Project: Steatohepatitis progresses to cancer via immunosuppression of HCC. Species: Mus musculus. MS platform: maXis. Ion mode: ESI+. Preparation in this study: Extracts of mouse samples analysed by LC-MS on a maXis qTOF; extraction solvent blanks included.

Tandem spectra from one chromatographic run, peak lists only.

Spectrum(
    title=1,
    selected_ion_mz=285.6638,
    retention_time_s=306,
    mzs=[91.059, 103.894, 159.115, 161.130, 167.064, 181.087, 182.104, 186.118, 196.112, 197.110, 201.028, 206.117, 215.120, 216.130, 224.124, 233.129, 233.261, 233.789, 242.134, 244.836, 245.140, 251.140, 252.136, 253.718, 254.142, 257.247, 263.151, 272.155],
    intensities=[95, 85, 166, 137, 88, 93, 85, 112, 127, 125, 98, 381, 848, 100, 769, 999, 95, 90, 520, 164, 464, 586, 147, 98, 703, 100, 383, 198]
)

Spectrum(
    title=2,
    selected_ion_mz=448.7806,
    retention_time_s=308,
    mzs=[129.071, 147.120, 161.133, 171.116, 187.146, 227.183, 245.154, 255.203, 271.175, 273.220, 335.235, 353.246, 355.262, 371.260, 373.272, 389.266, 390.279, 413.295, 418.256, 429.221, 430.234, 431.311, 436.267, 436.773, 437.275, 437.775, 438.272, 447.247],
    intensities=[306, 421, 406, 368, 311, 296, 421, 272, 287, 296, 368, 636, 999, 459, 583, 320, 325, 555, 368, 344, 469, 445, 330, 359, 454, 473, 282, 693]
)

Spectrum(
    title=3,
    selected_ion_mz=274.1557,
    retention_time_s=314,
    mzs=[113.963, 134.046, 137.042, 149.142, 161.072, 161.129, 163.112, 168.077, 178.086, 187.087, 204.090, 206.115, 209.123, 210.130, 212.236, 214.103, 215.032, 215.117, 216.244, 224.125, 227.125, 233.129, 241.238, 250.127, 252.193, 263.147, 264.840, 272.160],
    intensities=[217, 154, 140, 131, 163, 131, 208, 145, 212, 235, 136, 253, 145, 149, 149, 235, 145, 276, 131, 999, 176, 791, 136, 276, 185, 755, 136, 321]
)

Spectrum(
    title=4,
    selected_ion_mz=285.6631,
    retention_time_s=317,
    mzs=[81.075, 171.073, 173.078, 183.027, 192.034, 196.094, 199.080, 199.147, 206.112, 215.119, 216.118, 223.800, 224.097, 224.125, 233.130, 239.145, 242.135, 245.139, 251.143, 253.845, 254.145, 257.253, 260.148, 263.148, 264.142, 265.147, 272.155, 273.151],
    intensities=[93, 84, 78, 121, 123, 175, 80, 80, 104, 741, 89, 99, 156, 999, 731, 99, 331, 275, 95, 87, 886, 112, 156, 616, 108, 95, 958, 108]
)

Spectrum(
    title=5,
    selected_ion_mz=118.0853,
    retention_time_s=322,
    mzs=[116.032, 118.085],
    intensities=[66, 999]
)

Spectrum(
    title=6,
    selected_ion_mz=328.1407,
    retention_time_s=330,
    mzs=[98.974, 117.091, 128.984, 133.097, 139.077, 180.076, 183.109, 194.082, 202.100, 208.099, 209.156, 215.099, 221.111, 228.977, 232.107, 238.107, 239.104, 247.155, 262.198, 268.119, 273.165, 281.221, 293.210, 298.132, 310.293, 311.221, 311.298, 328.141],
    intensities=[50, 47, 49, 50, 43, 61, 66, 56, 109, 174, 45, 52, 50, 45, 57, 134, 49, 61, 50, 170, 57, 50, 49, 473, 50, 101, 71, 999]
)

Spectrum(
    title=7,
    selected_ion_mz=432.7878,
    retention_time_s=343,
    mzs=[104.056, 107.088, 145.099, 165.014, 175.143, 211.021, 238.126, 253.136, 255.142, 287.200, 295.235, 299.193, 313.224, 321.251, 331.020, 338.797, 355.268, 356.271, 357.270, 379.209, 395.298, 397.199, 413.310, 414.307, 415.330, 416.324, 431.238, 432.785],
    intensities=[71, 111, 136, 89, 71, 87, 73, 76, 107, 73, 73, 71, 89, 89, 87, 73, 156, 69, 69, 73, 98, 109, 458, 191, 78, 73, 71, 999]
)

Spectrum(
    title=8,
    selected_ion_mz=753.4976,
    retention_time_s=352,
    mzs=[81.071, 123.116, 135.116, 137.132, 149.130, 161.132, 175.149, 189.163, 193.121, 215.178, 221.152, 275.202, 279.230, 280.233, 339.269, 357.277, 358.280, 359.282, 375.289],
    intensities=[26, 21, 31, 29, 35, 91, 43, 31, 23, 30, 53, 26, 487, 63, 28, 999, 204, 20, 75]
)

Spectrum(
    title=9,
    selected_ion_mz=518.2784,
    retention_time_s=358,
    mzs=[169.089, 175.030, 215.186, 235.109, 274.210, 275.202, 302.187, 337.194, 339.177, 359.228, 395.226, 396.226, 413.237, 414.236, 431.245, 432.245, 449.257, 450.245, 467.269, 468.270, 477.242, 495.190, 495.260, 496.219, 496.269, 513.265, 515.311, 516.349],
    intensities=[79, 74, 78, 89, 78, 85, 74, 102, 91, 78, 163, 100, 607, 178, 762, 299, 333, 87, 505, 136, 125, 117, 999, 129, 536, 81, 76, 100]
)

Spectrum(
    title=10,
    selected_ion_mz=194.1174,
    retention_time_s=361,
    mzs=[98.984, 135.044, 140.996, 151.088, 177.056, 178.818],
    intensities=[300, 999, 158, 150, 266, 300]
)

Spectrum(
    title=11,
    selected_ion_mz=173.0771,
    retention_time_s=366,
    mzs=[90.897, 98.978, 113.936, 121.005, 122.022, 130.060, 131.923, 132.001, 137.089, 155.116, 167.948, 173.077],
    intensities=[61, 104, 61, 87, 142, 81, 61, 46, 98, 122, 72, 999]
)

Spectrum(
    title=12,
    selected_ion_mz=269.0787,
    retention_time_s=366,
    mzs=[81.070, 99.080, 119.084, 121.102, 122.100, 150.139, 163.026, 165.014, 167.113, 193.064, 213.053, 213.141, 221.167, 225.126, 226.064, 227.053, 231.139, 232.060, 233.149, 233.186, 235.132, 251.192, 254.043, 256.150, 261.165, 267.055, 267.196, 269.081],
    intensities=[52, 65, 55, 65, 60, 75, 49, 68, 70, 86, 47, 44, 60, 88, 34, 55, 70, 29, 49, 65, 57, 49, 49, 60, 81, 52, 52, 999]
)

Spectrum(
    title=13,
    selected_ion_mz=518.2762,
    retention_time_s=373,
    mzs=[147.114, 169.085, 190.093, 244.010, 259.130, 259.202, 262.250, 275.281, 395.228, 413.234, 414.244, 415.257, 431.240, 449.260, 450.263, 457.254, 461.324, 465.258, 467.263, 468.279, 477.255, 493.247, 495.260, 496.267, 515.361, 516.237, 516.312, 516.384],
    intensities=[162, 140, 106, 112, 104, 137, 190, 101, 199, 484, 224, 106, 730, 798, 207, 115, 148, 118, 325, 210, 171, 106, 999, 174, 140, 165, 137, 137]
)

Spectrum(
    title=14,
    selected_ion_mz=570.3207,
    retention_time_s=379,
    mzs=[162.112, 163.116, 367.215, 511.251, 570.321],
    intensities=[999, 98, 34, 77, 570]
)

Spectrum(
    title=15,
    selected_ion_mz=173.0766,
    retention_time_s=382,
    mzs=[98.086, 111.080, 116.029, 132.003, 140.030, 149.932, 150.009, 151.019, 153.949, 154.963, 155.091, 156.057, 165.967, 167.009, 168.969, 173.077],
    intensities=[68, 83, 113, 244, 120, 60, 105, 128, 98, 109, 128, 75, 120, 68, 120, 999]
)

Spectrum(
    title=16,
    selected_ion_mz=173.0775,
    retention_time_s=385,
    mzs=[105.068, 128.041, 130.990, 132.000, 132.957, 134.954, 147.115, 150.937, 151.934, 167.009, 167.965, 173.077],
    intensities=[65, 71, 68, 59, 74, 47, 53, 103, 47, 89, 77, 999]
)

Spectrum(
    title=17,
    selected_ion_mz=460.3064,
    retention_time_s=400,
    mzs=[99.987, 101.062, 119.047, 121.103, 131.084, 137.132, 153.090, 159.121, 187.076, 191.111, 192.140, 201.127, 217.045, 233.039, 253.114, 263.083, 279.230, 280.235, 293.078, 295.212, 297.137, 322.655, 327.129, 353.210, 365.259, 408.251, 452.274, 458.276],
    intensities=[102, 119, 143, 102, 105, 255, 143, 160, 99, 126, 109, 129, 99, 109, 129, 102, 999, 184, 99, 99, 119, 133, 112, 109, 109, 112, 126, 105]
)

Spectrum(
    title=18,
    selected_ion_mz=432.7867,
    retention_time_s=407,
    mzs=[99.078, 119.085, 135.118, 273.187, 315.229, 355.261, 357.278, 373.274, 394.260, 395.224, 396.223, 403.266, 403.779, 411.225, 411.269, 411.765, 412.273, 412.775, 413.233, 413.277, 415.206, 415.322, 421.234, 421.282, 421.789, 422.286, 429.226, 431.246],
    intensities=[80, 220, 82, 80, 77, 88, 999, 114, 113, 395, 165, 119, 85, 110, 126, 137, 972, 238, 562, 153, 144, 162, 83, 604, 285, 132, 77, 525]
)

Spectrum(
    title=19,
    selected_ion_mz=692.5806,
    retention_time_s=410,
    mzs=[252.272, 264.266, 265.277, 282.278, 283.280, 284.282, 300.288, 301.292],
    intensities=[65, 42, 27, 999, 137, 31, 786, 123]
)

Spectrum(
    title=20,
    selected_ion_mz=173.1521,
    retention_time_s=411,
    mzs=[89.059, 95.084, 121.086, 122.025, 130.060, 133.031, 148.977, 149.961, 150.010, 150.970, 154.967, 173.150],
    intensities=[144, 83, 115, 126, 108, 76, 94, 130, 90, 137, 79, 999]
)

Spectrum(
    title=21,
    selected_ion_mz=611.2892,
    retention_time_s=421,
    mzs=[97.101, 149.094, 256.866, 273.225, 298.171, 304.157, 320.138, 337.279, 410.703, 433.203, 434.237, 434.761, 477.213, 479.247, 493.264, 494.270, 504.522, 523.231, 537.257, 538.264, 552.261, 552.295, 567.039, 596.255, 605.328, 609.337, 609.401, 611.285],
    intensities=[58, 51, 66, 60, 56, 53, 71, 85, 56, 58, 70, 60, 60, 61, 53, 71, 56, 106, 58, 53, 61, 94, 71, 60, 60, 80, 146, 999]
)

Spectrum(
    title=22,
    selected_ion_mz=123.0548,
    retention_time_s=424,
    mzs=[113.967, 123.055],
    intensities=[40, 999]
)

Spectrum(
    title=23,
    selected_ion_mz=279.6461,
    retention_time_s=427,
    mzs=[104.105, 136.930, 137.094, 149.056, 166.004, 179.175, 184.074, 196.090, 215.170, 215.954, 216.976, 220.121, 226.098, 227.028, 230.047, 233.132, 240.097, 241.100, 245.033, 247.013, 248.139, 251.070, 264.157, 268.156, 269.962, 270.146, 270.978, 271.141],
    intensities=[173, 308, 179, 160, 154, 154, 876, 160, 160, 160, 179, 185, 210, 185, 234, 321, 999, 345, 185, 204, 222, 191, 204, 376, 166, 185, 185, 191]
)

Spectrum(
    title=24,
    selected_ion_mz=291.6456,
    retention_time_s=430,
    mzs=[104.105, 112.989, 129.057, 145.096, 149.098, 168.107, 171.036, 176.957, 180.959, 182.091, 184.047, 184.075, 189.163, 191.036, 198.956, 202.995, 205.051, 208.004, 226.008, 233.091, 240.100, 243.150, 245.959, 269.052, 273.146, 275.195, 277.125, 289.088],
    intensities=[250, 282, 261, 250, 282, 315, 261, 293, 250, 337, 304, 999, 304, 282, 315, 250, 261, 282, 261, 358, 727, 271, 369, 315, 271, 293, 261, 304]
)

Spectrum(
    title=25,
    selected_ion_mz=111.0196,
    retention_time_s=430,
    mzs=[77.991, 79.020, 87.005, 88.006, 96.010, 97.008, 97.028, 98.002, 99.011, 100.011, 105.014, 106.012, 109.024, 111.019],
    intensities=[111, 151, 999, 438, 247, 163, 147, 251, 251, 103, 131, 111, 127, 155]
)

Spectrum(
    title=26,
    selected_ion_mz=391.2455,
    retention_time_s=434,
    mzs=[86.098, 97.067, 109.101, 123.117, 137.095, 137.133, 147.112, 172.083, 179.082, 202.004, 203.163, 212.077, 243.210, 253.141, 257.183, 292.081, 307.261, 336.137, 347.146, 354.260, 355.279, 371.680, 373.235, 373.279, 380.199, 389.232, 389.278, 391.245],
    intensities=[27, 16, 17, 23, 33, 16, 20, 16, 29, 17, 16, 28, 30, 20, 18, 16, 34, 28, 16, 20, 31, 20, 19, 21, 33, 33, 28, 999]
)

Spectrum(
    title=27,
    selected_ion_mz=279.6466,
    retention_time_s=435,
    mzs=[83.088, 86.099, 104.091, 104.106, 109.099, 118.920, 124.989, 135.074, 136.938, 172.951, 180.960, 191.105, 197.202, 198.976, 198.998, 201.086, 216.975, 223.074, 224.099, 228.958, 237.005, 240.006, 246.133, 253.128, 253.188, 258.171, 263.224, 269.159],
    intensities=[583, 805, 805, 888, 555, 583, 916, 666, 721, 555, 583, 888, 749, 888, 749, 638, 888, 833, 943, 611, 916, 749, 666, 999, 611, 666, 666, 971]
)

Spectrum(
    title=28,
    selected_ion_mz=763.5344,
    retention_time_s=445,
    mzs=[184.072, 391.242, 393.260, 394.262, 395.266, 760.587, 761.591],
    intensities=[194, 20, 999, 261, 34, 104, 39]
)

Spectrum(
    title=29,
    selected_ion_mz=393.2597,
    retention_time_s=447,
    mzs=[82.944, 121.099, 136.929, 139.112, 154.940, 172.956, 175.001, 179.145, 181.140, 186.030, 188.001, 189.003, 213.938, 224.029, 263.166, 263.232, 269.981, 273.971, 283.202, 313.269, 317.206, 331.261, 338.009, 373.190, 377.275, 383.124, 391.244, 393.257],
    intensities=[70, 70, 63, 61, 75, 56, 61, 61, 124, 61, 63, 54, 114, 79, 56, 63, 54, 65, 58, 75, 124, 56, 58, 65, 61, 65, 409, 999]
)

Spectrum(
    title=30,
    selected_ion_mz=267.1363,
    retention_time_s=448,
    mzs=[88.039, 98.984, 118.926, 133.103, 136.930, 154.841, 154.939, 155.082, 161.002, 163.012, 172.955, 190.962, 191.029, 192.973, 198.048, 203.042, 216.976, 228.976, 238.107, 249.085, 249.155, 255.813, 256.129, 265.135],
    intensities=[192, 152, 271, 225, 999, 192, 192, 119, 172, 126, 476, 139, 179, 199, 192, 165, 152, 999, 185, 132, 132, 192, 132, 139]
)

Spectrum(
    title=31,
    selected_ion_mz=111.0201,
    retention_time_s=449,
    mzs=[78.000, 79.998, 82.999, 83.996, 87.004, 88.005, 89.001, 96.009, 97.009, 98.007, 98.951, 99.015, 99.107, 99.942, 100.005, 100.016, 106.014],
    intensities=[350, 145, 124, 107, 999, 653, 158, 406, 235, 149, 98, 260, 68, 137, 115, 107, 141]
)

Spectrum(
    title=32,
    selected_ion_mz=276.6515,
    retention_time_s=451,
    mzs=[89.061, 95.084, 104.108, 118.917, 125.000, 131.088, 139.036, 146.972, 149.020, 152.947, 184.063, 198.995, 230.145, 233.132, 239.224, 240.092, 256.014, 257.007, 258.977, 266.918, 270.148, 274.008, 275.133],
    intensities=[396, 848, 999, 339, 584, 471, 509, 245, 565, 339, 622, 565, 434, 434, 396, 452, 679, 377, 622, 698, 339, 452, 867]
)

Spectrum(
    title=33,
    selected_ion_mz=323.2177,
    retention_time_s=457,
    mzs=[77.035, 81.072, 86.103, 95.048, 99.080, 106.065, 107.082, 109.100, 141.985, 149.924, 161.055, 167.105, 204.099, 243.116, 244.876, 260.200, 261.226, 274.105, 279.186, 279.221, 279.877, 285.264, 286.787, 301.172, 302.167, 307.246, 321.208, 321.232],
    intensities=[484, 268, 258, 258, 258, 278, 350, 237, 309, 247, 288, 268, 381, 525, 247, 381, 278, 268, 391, 587, 247, 258, 350, 494, 361, 268, 628, 999]
)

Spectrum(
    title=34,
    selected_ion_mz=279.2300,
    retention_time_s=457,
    mzs=[86.070, 91.057, 95.085, 96.087, 112.985, 125.005, 136.087, 139.145, 149.024, 151.091, 151.133, 151.151, 154.946, 161.138, 180.998, 184.072, 215.107, 215.931, 236.940, 237.126, 240.102, 246.151, 255.158, 257.081, 261.220, 262.138, 272.145, 279.231],
    intensities=[369, 338, 999, 692, 323, 461, 353, 338, 999, 415, 338, 722, 615, 446, 307, 938, 446, 522, 323, 461, 615, 522, 307, 353, 323, 338, 476, 860]
)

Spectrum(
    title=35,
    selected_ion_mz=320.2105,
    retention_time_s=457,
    mzs=[83.085, 95.079, 99.079, 104.099, 107.082, 112.029, 113.030, 121.035, 157.067, 173.130, 191.173, 209.189, 212.006, 216.118, 223.047, 239.257, 265.134, 277.213, 278.142, 281.166, 283.157, 283.225, 285.997, 286.163, 292.171, 301.169, 310.673, 320.210],
    intensities=[100, 120, 91, 91, 138, 85, 76, 76, 73, 73, 202, 261, 100, 76, 76, 117, 85, 94, 76, 73, 196, 193, 79, 79, 70, 190, 73, 999]
)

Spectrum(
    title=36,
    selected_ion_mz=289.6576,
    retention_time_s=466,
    mzs=[83.089, 112.990, 135.120, 142.076, 162.018, 163.029, 168.991, 184.045, 184.073, 193.983, 196.926, 205.035, 209.924, 214.943, 229.046, 229.135, 240.001, 240.100, 240.954, 248.248, 254.961, 256.000, 265.890, 270.011, 274.018, 277.146, 280.143, 284.012],
    intensities=[595, 511, 476, 357, 416, 345, 404, 452, 738, 452, 559, 416, 380, 511, 369, 369, 345, 963, 773, 416, 606, 999, 345, 416, 571, 488, 380, 619]
)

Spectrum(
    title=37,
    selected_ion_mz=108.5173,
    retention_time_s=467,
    mzs=[78.000, 78.035, 86.008, 87.004, 96.008, 98.893, 105.025],
    intensities=[677, 500, 467, 999, 838, 274, 580]
)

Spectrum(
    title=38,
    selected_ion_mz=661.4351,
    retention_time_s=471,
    mzs=[161.038, 163.143, 167.016, 201.065, 225.175, 229.153, 230.157, 245.981, 309.217, 367.276, 367.301, 389.175, 530.321, 563.307, 607.397, 641.347, 658.403, 659.406, 661.439],
    intensities=[22, 23, 21, 23, 24, 999, 56, 22, 20, 21, 22, 40, 20, 20, 20, 24, 23, 23, 264]
)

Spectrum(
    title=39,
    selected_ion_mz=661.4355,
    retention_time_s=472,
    mzs=[186.136, 198.142, 229.153, 230.157, 295.222, 317.202, 330.177, 363.243, 367.275, 389.183, 422.761, 530.344, 563.517, 607.446, 643.363, 659.334, 659.405, 661.433],
    intensities=[20, 23, 999, 178, 36, 27, 24, 20, 35, 82, 23, 27, 26, 22, 23, 24, 27, 283]
)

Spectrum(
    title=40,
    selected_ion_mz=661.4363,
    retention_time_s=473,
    mzs=[133.044, 161.135, 173.065, 183.100, 183.149, 201.122, 212.123, 229.155, 230.153, 250.109, 277.959, 309.214, 332.911, 337.200, 337.280, 338.272, 361.242, 366.149, 366.211, 367.240, 389.187, 459.759, 514.303, 527.152, 565.406, 659.398, 659.453, 661.431],
    intensities=[71, 82, 53, 48, 76, 64, 47, 999, 196, 50, 50, 55, 51, 51, 82, 55, 51, 50, 61, 61, 56, 56, 77, 50, 51, 127, 58, 341]
)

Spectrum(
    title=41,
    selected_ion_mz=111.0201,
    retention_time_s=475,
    mzs=[78.000, 79.021, 87.005, 88.005, 90.950, 91.010, 97.010, 99.013, 99.984, 100.014, 100.982, 101.019, 108.019],
    intensities=[204, 119, 800, 999, 139, 109, 129, 939, 164, 219, 80, 159, 174]
)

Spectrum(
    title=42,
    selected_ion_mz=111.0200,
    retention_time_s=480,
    mzs=[79.997, 87.004, 88.004, 88.023, 89.003, 96.010, 97.008, 99.947, 106.014, 107.011, 109.020],
    intensities=[188, 999, 368, 278, 278, 529, 548, 90, 235, 102, 102]
)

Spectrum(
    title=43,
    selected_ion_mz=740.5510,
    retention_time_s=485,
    mzs=[126.022, 128.018, 184.072, 239.235, 240.235, 324.268, 364.251, 365.251, 366.243, 395.270, 433.273, 441.312, 459.221, 531.347, 738.507],
    intensities=[781, 32, 102, 84, 22, 23, 999, 166, 39, 45, 30, 39, 21, 22, 22]
)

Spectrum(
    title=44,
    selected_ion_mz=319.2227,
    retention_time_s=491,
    mzs=[126.029, 140.995, 147.116, 159.072, 160.951, 171.061, 177.165, 179.137, 214.898, 221.118, 225.163, 229.139, 237.171, 246.111, 247.148, 255.960, 275.065, 285.139, 287.182, 288.106, 291.886, 295.727, 297.142, 297.349, 306.189, 315.691, 317.217, 319.222],
    intensities=[61, 114, 71, 58, 79, 66, 69, 87, 50, 63, 222, 100, 53, 61, 87, 61, 90, 127, 50, 58, 69, 61, 53, 61, 225, 63, 145, 999]
)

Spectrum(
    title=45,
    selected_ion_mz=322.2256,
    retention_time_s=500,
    mzs=[81.069, 85.102, 93.019, 109.099, 112.027, 121.034, 131.001, 149.010, 167.016, 199.176, 211.201, 217.124, 223.048, 224.052, 225.043, 267.162, 285.171, 285.243, 286.181, 286.242, 287.239, 303.184, 303.252, 304.185, 304.251, 307.178, 320.226, 322.226],
    intensities=[18, 28, 25, 21, 124, 51, 70, 45, 30, 19, 78, 190, 85, 19, 22, 31, 46, 205, 25, 66, 26, 92, 110, 20, 32, 19, 173, 999]
)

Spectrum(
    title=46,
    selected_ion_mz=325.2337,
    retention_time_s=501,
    mzs=[86.095, 95.087, 99.079, 109.054, 112.028, 113.096, 131.005, 151.005, 151.109, 199.129, 200.252, 217.119, 223.055, 226.089, 235.217, 236.203, 275.256, 279.230, 280.202, 286.181, 287.164, 288.179, 305.252, 306.249, 315.167, 323.226, 323.691, 325.233],
    intensities=[33, 20, 23, 16, 72, 17, 22, 22, 17, 16, 15, 17, 22, 15, 25, 22, 15, 37, 15, 50, 15, 15, 19, 20, 15, 137, 36, 999]
)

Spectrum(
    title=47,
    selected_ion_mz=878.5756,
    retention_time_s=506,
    mzs=[88.039, 106.050, 155.009, 173.019, 260.051, 341.304, 342.307, 343.309, 354.299, 372.239, 421.271, 422.275, 508.302, 509.304, 526.314, 527.317, 528.320, 548.377],
    intensities=[68, 89, 72, 49, 38, 823, 159, 28, 84, 29, 180, 37, 100, 24, 999, 234, 36, 24]
)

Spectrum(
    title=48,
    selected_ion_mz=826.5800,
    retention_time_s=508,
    mzs=[88.040, 106.050, 155.010, 173.020, 260.052, 267.262, 341.303, 342.307, 343.310, 354.301, 355.299, 421.270, 422.276, 508.304, 509.312, 526.314, 527.318, 528.319],
    intensities=[56, 77, 111, 59, 35, 22, 892, 181, 26, 67, 25, 208, 43, 92, 20, 999, 205, 38]
)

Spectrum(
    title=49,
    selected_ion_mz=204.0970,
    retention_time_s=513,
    mzs=[83.088, 93.069, 95.084, 115.072, 116.963, 121.103, 134.999, 136.950, 146.972, 149.094, 149.136, 151.132, 160.965, 162.982, 163.986, 164.908, 164.983, 165.080, 167.034, 167.991, 170.067, 171.027, 175.148, 176.150, 177.951, 181.058, 187.113, 196.091],
    intensities=[84, 104, 160, 94, 146, 97, 84, 84, 115, 104, 84, 84, 80, 111, 97, 84, 999, 97, 108, 111, 132, 97, 101, 129, 94, 94, 94, 97]
)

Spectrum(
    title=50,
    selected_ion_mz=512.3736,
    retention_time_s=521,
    mzs=[86.096, 104.106, 105.110, 112.029, 121.035, 124.999, 131.001, 155.008, 184.072, 223.048, 230.135, 293.178, 311.186, 329.203, 348.242, 348.742, 349.246, 350.238, 495.315, 495.380, 509.377, 510.248, 510.390, 512.375],
    intensities=[23, 383, 24, 135, 27, 54, 33, 22, 227, 58, 251, 72, 97, 47, 999, 372, 75, 24, 30, 24, 40, 24, 866, 60]
)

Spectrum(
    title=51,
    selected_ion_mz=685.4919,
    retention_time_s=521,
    mzs=[137.133, 219.208, 237.221, 239.120, 240.116, 241.022, 243.014, 309.146, 311.253, 327.164, 351.250, 352.252, 353.256, 354.253, 356.229, 356.727, 357.228, 357.730, 358.226, 358.728, 359.225, 360.235, 360.740, 383.184, 385.189, 387.189, 521.355, 521.867],
    intensities=[52, 82, 145, 122, 68, 81, 57, 90, 62, 168, 125, 211, 196, 131, 352, 199, 999, 349, 366, 152, 53, 59, 59, 222, 203, 79, 63, 67]
)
